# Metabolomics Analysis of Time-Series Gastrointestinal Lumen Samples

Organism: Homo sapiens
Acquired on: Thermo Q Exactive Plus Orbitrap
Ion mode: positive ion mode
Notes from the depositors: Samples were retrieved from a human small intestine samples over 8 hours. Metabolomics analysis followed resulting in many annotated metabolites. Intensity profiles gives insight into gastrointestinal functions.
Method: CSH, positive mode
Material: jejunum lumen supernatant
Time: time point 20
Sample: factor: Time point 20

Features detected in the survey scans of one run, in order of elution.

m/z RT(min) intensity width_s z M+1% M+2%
140.9979 12.77 8.7e4 3 - - -
352.8992 12.78 1.7e5 9 - - -
164.9213 12.78 1.4e5 8 - - -
670.8505 12.78 1.3e5 7 - - -
560.8744 12.79 1.0e5 9 - - -
197.1682 12.79 9.4e4 6 - - -
530.8629 12.79 9.1e4 7 - - -
228.2336 12.80 9.4e4 4 - - -
214.1452 12.82 4.1e5 2 - - -
534.8748 12.82 2.6e5 12 - - -
492.8861 12.82 1.8e5 12 - - -
602.8625 12.83 2.2e5 10 - - -
524.8459 12.84 9.2e4 3 - - -
196.1622 12.86 1.5e5 15 - - -
214.1130 12.89 1.4e5 6 - - -
139.1236 12.89 4.6e5 5 - - -
196.1600 12.89 1.7e5 15 - - -
